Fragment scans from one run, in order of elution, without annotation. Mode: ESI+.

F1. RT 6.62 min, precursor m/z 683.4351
<111.0415, 6.27>|<146.0562, 6.86>|<200.8555, 10.00>|<280.8732, 9.02>|<287.1220, 6.67>|
<319.2223, 6.47>|<363.2549, 11.57>|<411.0340, 9.02>|<416.7118, 8.83>|<455.2579, 8.23>|
<466.2642, 7.26>|<483.3289, 6.47>|<488.3032, 9.22>|<507.6739, 7.06>|<546.4465, 6.47>|
<572.7251, 5.49>|<597.3279, 9.61>|<610.9878, 5.10>|<613.4103, 6.47>|<652.3558, 4.51>|
<681.4276, 5.29>|<683.4290, 100.00>

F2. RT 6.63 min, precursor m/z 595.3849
<83.0605, 6.19>|<115.9650, 5.15>|<129.0718, 5.15>|<190.9304, 5.01>|<215.0921, 7.21>|
<223.0666, 5.30>|<223.9121, 7.07>|<230.1180, 8.69>|<241.0479, 5.30>|<244.9772, 5.74>|
<268.9698, 5.74>|<339.3454, 5.60>|<355.0742, 5.01>|<359.1559, 5.15>|<409.1079, 5.01>|
<423.2684, 8.69>|<432.3597, 4.86>|<476.8324, 4.71>|<509.2858, 14.14>|<564.0395, 6.04>|
<592.4237, 9.28>|<595.3802, 100.00>

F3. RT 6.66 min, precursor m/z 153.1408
<80.0458, 1.24>|<96.0783, 8.07>|<97.0676, 3.17>|<111.0906, 7.02>|<112.8944, 1.74>|
<114.0925, 1.68>|<118.9434, 2.86>|<125.1068, 10.19>|<150.0632, 2.36>|<153.1381, 100.00>

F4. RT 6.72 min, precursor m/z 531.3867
<80.9479, 1.05>|<101.0478, 1.31>|<119.0854, 0.97>|<138.0531, 1.10>|<143.9783, 0.97>|
<158.1515, 1.02>|<186.2191, 1.13>|<200.9945, 1.08>|<211.0319, 1.31>|<222.9973, 1.00>|
<282.1384, 1.16>|<312.7846, 1.08>|<322.7645, 1.00>|<324.0937, 1.39>|<341.2045, 1.26>|
<386.9447, 1.18>|<436.6635, 1.16>|<452.7397, 1.02>|<457.1906, 1.55>|<473.3502, 1.23>|
<529.3904, 2.84>|<531.3870, 100.00>

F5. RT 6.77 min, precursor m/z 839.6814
<85.1010, 4.90>|<86.0957, 6.36>|<115.9644, 5.32>|<184.0743, 100.00>|<185.0769, 9.91>|
<226.9463, 8.24>|<282.2819, 4.90>|<512.8055, 5.11>|<575.5262, 4.90>|<650.9905, 5.00>|
<654.6218, 46.29>|<655.6232, 6.77>|<656.5925, 21.17>|<657.5977, 16.27>|<658.6163, 5.00>|
<749.8243, 5.00>|<778.6145, 41.50>|<779.6163, 16.37>|<780.5958, 52.15>|<781.6096, 15.75>|
<803.0219, 5.11>|<837.6846, 26.39>

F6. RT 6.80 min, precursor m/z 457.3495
<151.0759, 10.28>|<155.0338, 10.53>|<180.0062, 8.27>|<184.0726, 43.12>|<195.0677, 13.54>|
<196.0031, 10.53>|<206.0459, 17.30>|<212.0644, 12.78>|<212.1977, 24.56>|<226.2562, 9.77>|
<227.1998, 12.54>|<240.2307, 12.78>|<241.2394, 8.77>|<256.0871, 9.52>|<258.2458, 9.27>|
<261.1534, 10.53>|<293.1490, 22.06>|<308.0774, 9.77>|<360.1622, 11.53>|<400.2073, 8.52>|
<437.2248, 13.04>|<457.3525, 100.00>

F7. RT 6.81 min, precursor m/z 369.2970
<79.0532, 6.82>|<90.9770, 6.82>|<95.0840, 6.44>|<113.0970, 7.01>|<120.9760, 7.95>|
<133.9697, 8.33>|<165.0893, 7.57>|<170.9965, 12.12>|<178.9927, 7.01>|<181.0247, 3.98>|
<183.0977, 8.71>|<184.8890, 4.93>|<187.0278, 6.44>|<197.0592, 9.85>|<235.0895, 7.20>|
<244.8558, 8.90>|<260.1069, 6.63>|<305.1512, 6.82>|<320.9909, 6.06>|<367.2126, 5.68>|
<369.2997, 100.00>

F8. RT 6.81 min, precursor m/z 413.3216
<88.9970, 5.34>|<90.9748, 7.32>|<104.0578, 4.06>|<118.1217, 5.11>|<119.0825, 7.09>|
<155.0002, 3.83>|<165.0188, 4.99>|<184.0743, 5.23>|<184.8869, 5.23>|<187.1156, 4.53>|
<214.0435, 4.30>|<217.0782, 5.69>|<225.0468, 5.11>|<228.9025, 5.58>|<241.7863, 3.83>|
<248.0308, 6.97>|<362.2633, 3.72>|<367.1384, 3.60>|<411.2478, 3.60>|<411.3087, 7.67>|
<411.3886, 4.64>|<413.3227, 100.00>

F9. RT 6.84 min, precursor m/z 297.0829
<85.1025, 9.39>|<142.0509, 9.39>|<165.0915, 8.77>|<167.8594, 8.98>|<184.8887, 11.69>|
<186.2240, 15.45>|<207.0319, 26.10>|<225.0430, 71.83>|<239.1254, 12.11>|<248.9859, 12.94>|
<265.0219, 52.39>|<266.0186, 14.40>|<266.9991, 53.22>|<267.9513, 9.81>|<272.1146, 9.60>|
<281.0163, 9.39>|<281.0524, 82.03>|<282.0526, 15.66>|<283.0338, 100.00>|<284.0287, 31.32>|
<285.0234, 13.15>|<294.2798, 10.64>

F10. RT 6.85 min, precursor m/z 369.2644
<85.0296, 35.15>|<118.9788, 37.85>|<125.0966, 39.65>|<135.1225, 32.44>|<151.0741, 45.97>|
<167.0991, 44.15>|<181.0911, 41.44>|<184.8897, 64.88>|<223.0014, 35.15>|<255.1302, 49.56>|
<258.1309, 44.15>|<267.0119, 28.82>|<285.0118, 100.00>|<286.0096, 36.03>|<299.0644, 35.15>|
<309.1712, 32.44>|<311.1953, 28.82>|<311.7309, 45.97>|<315.1974, 46.85>|<327.2053, 28.82>|
<367.2385, 36.03>|<369.2664, 72.06>

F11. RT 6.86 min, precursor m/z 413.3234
<81.0694, 13.79>|<84.9287, 7.82>|<90.9773, 11.27>|<119.0867, 17.47>|<123.0818, 8.97>|
<131.0865, 10.80>|<137.0576, 10.58>|<162.9444, 7.82>|<169.0220, 8.73>|<175.1146, 6.67>|
<181.9985, 7.35>|<207.0998, 8.04>|<213.0529, 9.42>|<226.8811, 9.20>|<239.0866, 10.11>|
<265.2722, 10.58>|<329.1726, 13.79>|<343.1295, 10.58>|<347.2624, 11.72>|<393.3049, 12.88>|
<411.2667, 8.04>|<413.3271, 100.00>

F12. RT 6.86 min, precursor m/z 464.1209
<113.0668, 11.44>|<149.0459, 8.49>|<185.0777, 9.04>|<199.0239, 9.22>|<205.0628, 8.86>|
<207.0324, 24.17>|<223.0681, 11.25>|<225.0456, 77.29>|<227.0250, 21.22>|<227.2000, 11.25>|
<281.0515, 18.08>|<282.0492, 20.10>|<283.0289, 10.52>|<285.0113, 15.69>|<292.8777, 9.96>|
<293.1632, 9.96>|<299.0615, 100.00>|<300.0593, 50.93>|<301.0559, 21.40>|<355.0632, 12.92>|
<457.0354, 8.67>|<461.3711, 11.44>

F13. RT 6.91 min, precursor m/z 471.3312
<80.9480, 13.07>|<102.1261, 6.38>|<168.9489, 7.81>|<185.1132, 7.50>|<197.0866, 7.34>|
<200.9531, 11.32>|<202.0952, 6.70>|<214.9298, 5.58>|<220.0361, 5.74>|<241.2366, 15.15>|
<253.1477, 9.09>|<267.1044, 7.81>|<285.1338, 5.42>|<313.2672, 5.90>|<322.8157, 5.90>|
<327.1810, 7.98>|<337.1753, 7.65>|<362.9631, 5.74>|<373.7839, 6.54>|<379.1636, 6.22>|
<469.3165, 10.85>|<471.3269, 100.00>

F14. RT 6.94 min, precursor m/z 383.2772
<82.0691, 3.87>|<107.0837, 5.48>|<109.1021, 4.19>|<113.0988, 3.11>|<126.0978, 2.58>|
<130.9952, 3.65>|<137.0601, 5.26>|<144.0240, 4.08>|<151.0756, 4.19>|<159.1173, 3.44>|
<177.0134, 3.76>|<180.9334, 5.26>|<206.9754, 5.15>|<216.0993, 4.40>|<220.0231, 4.51>|
<294.1290, 4.19>|<309.1530, 3.76>|<311.9790, 3.44>|<340.3507, 3.65>|<355.9615, 3.11>|
<381.3053, 4.51>|<383.2761, 100.00>

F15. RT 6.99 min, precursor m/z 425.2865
<79.0519, 56.76>|<95.0842, 50.00>|<145.1077, 81.08>|<165.0547, 45.93>|<169.0360, 62.16>|
<177.1064, 82.41>|<182.8782, 43.24>|<184.8908, 100.00>|<185.1167, 43.24>|<217.1211, 44.60>|
<222.9008, 45.93>|<223.0009, 58.13>|<240.1947, 55.40>|<244.0389, 50.00>|<256.0629, 55.40>|
<274.0695, 62.16>|<277.1767, 66.22>|<306.0978, 56.76>|<315.1324, 47.30>|<317.1159, 51.37>|
<339.0661, 51.37>|<399.2024, 56.76>

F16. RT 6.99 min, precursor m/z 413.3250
<100.9938, 9.35>|<119.0843, 24.16>|<134.9759, 10.13>|<138.1318, 9.09>|<146.9835, 9.35>|
<162.0765, 9.61>|<175.0338, 8.83>|<180.1727, 16.37>|<193.1919, 15.06>|<247.0937, 10.65>|
<254.2539, 12.73>|<282.9768, 12.73>|<304.7789, 10.65>|<327.1556, 9.09>|<335.2907, 11.17>|
<345.2328, 11.43>|<349.2209, 9.09>|<352.1960, 14.55>|<370.2275, 9.61>|<395.1837, 13.50>|
<411.2213, 12.47>|<413.3249, 100.00>

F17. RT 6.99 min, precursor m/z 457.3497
<90.9777, 9.59>|<140.1064, 8.06>|<140.9892, 11.11>|<153.9368, 9.59>|<184.0725, 29.20>|
<184.8887, 17.65>|<193.0915, 6.97>|<211.9022, 9.37>|<252.8788, 8.72>|<261.0692, 8.28>|
<262.2509, 10.68>|<264.2636, 9.59>|<272.9872, 7.19>|<279.9797, 11.77>|<305.1763, 13.29>|
<320.1873, 8.06>|<324.0883, 8.50>|<353.8055, 10.89>|<372.0313, 10.02>|<455.2809, 22.01>|
<455.3367, 13.29>|<457.3489, 100.00>

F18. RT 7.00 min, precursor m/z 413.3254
<80.9459, 13.09>|<82.9467, 10.86>|<109.0968, 8.65>|<125.0947, 7.32>|<128.9540, 8.65>|
<129.0634, 7.54>|<135.1189, 8.87>|<147.0760, 11.31>|<149.1368, 9.98>|<184.0762, 7.98>|
<217.0872, 8.65>|<221.0746, 6.43>|<224.0680, 7.98>|<225.1068, 6.21>|<263.8683, 9.53>|
<264.9580, 7.98>|<296.1104, 9.09>|<346.0361, 9.75>|<374.9086, 8.65>|<378.2715, 7.76>|
<413.3213, 100.00>

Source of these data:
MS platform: maXis
Method: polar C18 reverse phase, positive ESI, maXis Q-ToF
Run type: blank
Dataset: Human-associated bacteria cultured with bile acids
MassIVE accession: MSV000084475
